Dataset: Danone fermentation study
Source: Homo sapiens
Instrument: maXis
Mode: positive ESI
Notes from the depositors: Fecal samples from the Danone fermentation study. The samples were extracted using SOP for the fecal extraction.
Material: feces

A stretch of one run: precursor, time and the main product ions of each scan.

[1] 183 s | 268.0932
| m/z | rel. int. |
|---|---|
| 85.062 | 34 |
| 94.062 | 29 |
| 95.085 | 29 |
| 99.046 | 37 |
| 105.037 | 37 |
| 107.046 | 43 |
| 116.003 | 39 |
| 119.087 | 67 |
| 125.096 | 38 |
| 131.052 | 32 |
| 135.092 | 33 |
| 139.076 | 34 |
| 149.095 | 33 |
| 163.008 | 34 |
| 163.106 | 30 |
| 165.037 | 32 |
| 183.981 | 32 |
| 185.986 | 34 |
| 191.101 | 59 |
| 191.117 | 61 |
| 195.045 | 78 |
| 203.146 | 42 |
| 209.114 | 100 |
| 210.120 | 41 |
| 231.137 | 45 |
| 232.144 | 54 |
| 233.155 | 39 |
| 237.016 | 32 |
| 239.016 | 30 |
| 244.130 | 38 |
| 249.109 | 86 |
| 249.142 | 96 |
| 251.192 | 33 |
| 257.102 | 42 |
| 259.074 | 30 |
| 268.097 | 82 |

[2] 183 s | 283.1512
| m/z | rel. int. |
|---|---|
| 107.050 | 11 |
| 112.094 | 2 |
| 114.067 | 17 |
| 121.061 | 3 |
| 122.067 | 3 |
| 123.072 | 4 |
| 135.077 | 3 |
| 145.098 | 5 |
| 147.074 | 5 |
| 149.092 | 2 |
| 159.113 | 2 |
| 162.100 | 3 |
| 168.075 | 2 |
| 171.136 | 5 |
| 177.119 | 2 |
| 181.132 | 3 |
| 182.098 | 3 |
| 183.055 | 3 |
| 193.078 | 2 |
| 197.088 | 4 |
| 206.168 | 5 |
| 207.147 | 2 |
| 215.023 | 3 |
| 227.739 | 3 |
| 234.161 | 8 |
| 235.167 | 2 |
| 249.044 | 4 |
| 250.155 | 3 |
| 252.120 | 3 |
| 252.167 | 25 |
| 253.171 | 6 |
| 262.098 | 3 |
| 265.110 | 3 |
| 265.137 | 3 |
| 281.176 | 5 |
| 283.150 | 100 |

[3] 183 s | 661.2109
| m/z | rel. int. |
|---|---|
| 109.028 | 6 |
| 133.068 | 7 |
| 151.035 | 8 |
| 164.064 | 6 |
| 167.067 | 6 |
| 177.055 | 17 |
| 181.048 | 100 |
| 182.054 | 17 |
| 199.056 | 6 |
| 209.083 | 8 |
| 245.080 | 6 |
| 267.793 | 5 |
| 273.113 | 5 |
| 283.085 | 5 |
| 301.109 | 14 |
| 319.116 | 29 |
| 323.130 | 6 |
| 327.092 | 6 |
| 337.107 | 5 |
| 343.103 | 18 |
| 344.082 | 7 |
| 345.131 | 5 |
| 346.133 | 6 |
| 347.142 | 5 |
| 351.079 | 5 |
| 351.168 | 10 |
| 351.218 | 10 |
| 365.194 | 5 |
| 403.147 | 6 |
| 421.195 | 6 |
| 508.181 | 6 |
| 512.999 | 5 |
| 513.255 | 9 |
| 640.059 | 6 |
| 659.239 | 5 |
| 659.679 | 6 |

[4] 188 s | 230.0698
| m/z | rel. int. |
|---|---|
| 77.038 | 3 |
| 95.047 | 2 |
| 105.033 | 50 |
| 106.036 | 7 |
| 107.038 | 1 |
| 117.001 | 2 |
| 119.000 | 3 |
| 145.016 | 4 |
| 149.028 | 1 |
| 149.059 | 23 |
| 150.062 | 23 |
| 151.063 | 1 |
| 160.991 | 5 |
| 163.029 | 8 |
| 179.001 | 14 |
| 181.037 | 7 |
| 197.012 | 18 |
| 198.015 | 1 |
| 207.052 | 6 |
| 212.101 | 3 |
| 215.023 | 31 |
| 216.021 | 1 |
| 225.064 | 7 |
| 230.070 | 100 |

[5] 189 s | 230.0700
| m/z | rel. int. |
|---|---|
| 105.033 | 84 |
| 106.036 | 5 |
| 116.998 | 2 |
| 144.091 | 2 |
| 149.060 | 28 |
| 150.063 | 24 |
| 151.066 | 4 |
| 160.993 | 5 |
| 163.022 | 5 |
| 179.000 | 10 |
| 181.037 | 9 |
| 186.090 | 2 |
| 189.187 | 3 |
| 195.028 | 2 |
| 195.054 | 2 |
| 197.012 | 24 |
| 198.016 | 2 |
| 207.049 | 6 |
| 212.104 | 4 |
| 212.161 | 2 |
| 212.804 | 2 |
| 213.110 | 2 |
| 214.909 | 2 |
| 215.023 | 40 |
| 216.035 | 2 |
| 225.067 | 8 |
| 230.070 | 100 |

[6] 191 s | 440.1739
| m/z | rel. int. |
|---|---|
| 109.102 | 2 |
| 123.044 | 1 |
| 133.102 | 1 |
| 161.060 | 1 |
| 173.056 | 1 |
| 175.077 | 4 |
| 181.049 | 16 |
| 182.050 | 2 |
| 195.066 | 2 |
| 205.049 | 4 |
| 206.052 | 1 |
| 207.061 | 2 |
| 213.089 | 1 |
| 219.063 | 4 |
| 220.068 | 2 |
| 221.080 | 1 |
| 223.095 | 1 |
| 231.065 | 1 |
| 231.099 | 3 |
| 233.077 | 24 |
| 245.082 | 5 |
| 246.083 | 1 |
| 247.094 | 1 |
| 255.135 | 2 |
| 259.096 | 2 |
| 261.115 | 1 |
| 273.152 | 2 |
| 289.145 | 1 |
| 301.142 | 11 |
| 302.150 | 2 |
| 319.156 | 20 |
| 320.157 | 4 |
| 391.164 | 1 |
| 394.170 | 2 |
| 423.146 | 1 |
| 440.174 | 100 |

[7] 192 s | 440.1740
| m/z | rel. int. |
|---|---|
| 109.100 | 4 |
| 121.110 | 3 |
| 125.094 | 4 |
| 137.065 | 4 |
| 175.075 | 3 |
| 181.049 | 26 |
| 195.065 | 6 |
| 205.049 | 8 |
| 207.056 | 3 |
| 219.061 | 4 |
| 220.063 | 3 |
| 221.080 | 6 |
| 229.072 | 4 |
| 231.098 | 8 |
| 233.078 | 76 |
| 233.125 | 4 |
| 234.080 | 3 |
| 243.101 | 3 |
| 245.080 | 6 |
| 247.055 | 4 |
| 273.145 | 3 |
| 274.138 | 5 |
| 275.165 | 4 |
| 301.142 | 25 |
| 305.098 | 3 |
| 308.140 | 3 |
| 313.179 | 3 |
| 319.106 | 6 |
| 319.152 | 29 |
| 320.154 | 8 |
| 350.142 | 3 |
| 394.169 | 3 |
| 437.230 | 3 |
| 437.252 | 5 |
| 438.249 | 6 |
| 440.174 | 100 |

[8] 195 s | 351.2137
| m/z | rel. int. |
|---|---|
| 81.070 | 5 |
| 117.071 | 5 |
| 148.102 | 5 |
| 149.010 | 7 |
| 159.095 | 5 |
| 181.022 | 5 |
| 181.044 | 5 |
| 198.048 | 5 |
| 229.099 | 4 |
| 234.109 | 5 |
| 235.094 | 18 |
| 251.132 | 5 |
| 252.129 | 4 |
| 275.129 | 5 |
| 281.068 | 5 |
| 293.132 | 5 |
| 293.179 | 5 |
| 301.128 | 4 |
| 302.154 | 4 |
| 303.104 | 5 |
| 303.170 | 4 |
| 306.148 | 6 |
| 319.124 | 4 |
| 320.987 | 4 |
| 327.043 | 5 |
| 333.121 | 5 |
| 333.177 | 5 |
| 334.179 | 5 |
| 334.224 | 4 |
| 336.193 | 5 |
| 339.139 | 4 |
| 339.834 | 4 |
| 349.129 | 5 |
| 349.169 | 13 |
| 349.209 | 12 |
| 351.212 | 100 |

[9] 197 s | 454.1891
| m/z | rel. int. |
|---|---|
| 109.102 | 7 |
| 122.030 | 3 |
| 123.038 | 4 |
| 149.062 | 12 |
| 175.074 | 8 |
| 177.048 | 4 |
| 194.084 | 4 |
| 195.064 | 26 |
| 196.066 | 4 |
| 201.054 | 3 |
| 201.090 | 4 |
| 203.046 | 4 |
| 209.077 | 4 |
| 219.066 | 10 |
| 221.083 | 7 |
| 233.077 | 11 |
| 234.085 | 6 |
| 241.129 | 4 |
| 247.100 | 4 |
| 255.137 | 5 |
| 259.098 | 11 |
| 273.108 | 5 |
| 303.159 | 4 |
| 315.159 | 24 |
| 316.156 | 4 |
| 328.177 | 4 |
| 333.169 | 40 |
| 334.167 | 7 |
| 355.303 | 4 |
| 414.297 | 11 |
| 437.157 | 7 |
| 451.214 | 10 |
| 451.265 | 5 |
| 452.228 | 4 |
| 452.268 | 5 |
| 454.189 | 100 |

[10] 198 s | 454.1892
| m/z | rel. int. |
|---|---|
| 139.050 | 9 |
| 175.077 | 17 |
| 177.053 | 12 |
| 190.087 | 8 |
| 195.063 | 28 |
| 196.073 | 12 |
| 209.077 | 16 |
| 217.075 | 9 |
| 219.061 | 11 |
| 221.080 | 8 |
| 229.077 | 8 |
| 233.075 | 11 |
| 243.114 | 9 |
| 259.101 | 9 |
| 273.110 | 18 |
| 278.170 | 14 |
| 286.070 | 8 |
| 303.172 | 9 |
| 312.166 | 10 |
| 315.158 | 53 |
| 317.125 | 8 |
| 319.098 | 12 |
| 333.168 | 55 |
| 334.174 | 15 |
| 340.238 | 8 |
| 357.085 | 13 |
| 383.083 | 10 |
| 384.083 | 12 |
| 398.887 | 8 |
| 408.186 | 14 |
| 414.300 | 10 |
| 435.262 | 9 |
| 437.165 | 9 |
| 451.236 | 9 |
| 452.267 | 14 |
| 454.189 | 100 |

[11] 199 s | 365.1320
| m/z | rel. int. |
|---|---|
| 122.074 | 2 |
| 124.076 | 2 |
| 129.053 | 1 |
| 135.058 | 2 |
| 135.088 | 1 |
| 137.059 | 2 |
| 142.950 | 2 |
| 148.075 | 3 |
| 152.881 | 2 |
| 159.117 | 2 |
| 161.059 | 1 |
| 166.053 | 2 |
| 169.087 | 1 |
| 191.106 | 2 |
| 201.091 | 2 |
| 206.088 | 3 |
| 209.068 | 2 |
| 213.119 | 2 |
| 243.101 | 3 |
| 265.144 | 1 |
| 269.099 | 2 |
| 285.192 | 1 |
| 288.123 | 2 |
| 291.102 | 2 |
| 293.046 | 2 |
| 299.895 | 2 |
| 318.162 | 1 |
| 320.099 | 2 |
| 338.076 | 2 |
| 343.166 | 1 |
| 345.200 | 2 |
| 347.179 | 2 |
| 355.018 | 2 |
| 363.144 | 3 |
| 363.210 | 3 |
| 365.136 | 100 |

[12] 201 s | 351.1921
| m/z | rel. int. |
|---|---|
| 89.055 | 4 |
| 121.065 | 5 |
| 124.075 | 19 |
| 136.075 | 38 |
| 149.060 | 5 |
| 159.104 | 6 |
| 164.068 | 43 |
| 167.091 | 3 |
| 168.075 | 4 |
| 170.043 | 5 |
| 179.099 | 4 |
| 181.998 | 6 |
| 182.080 | 100 |
| 183.080 | 7 |
| 211.096 | 6 |
| 215.018 | 4 |
| 217.139 | 4 |
| 226.052 | 4 |
| 232.087 | 4 |
| 234.076 | 4 |
| 245.109 | 7 |
| 259.097 | 4 |
| 263.186 | 4 |
| 265.169 | 4 |
| 267.116 | 5 |
| 279.154 | 5 |
| 287.127 | 5 |
| 301.118 | 5 |
| 301.688 | 4 |
| 303.107 | 4 |
| 305.153 | 4 |
| 323.196 | 5 |
| 331.158 | 4 |
| 332.194 | 6 |
| 349.164 | 9 |
| 349.200 | 29 |
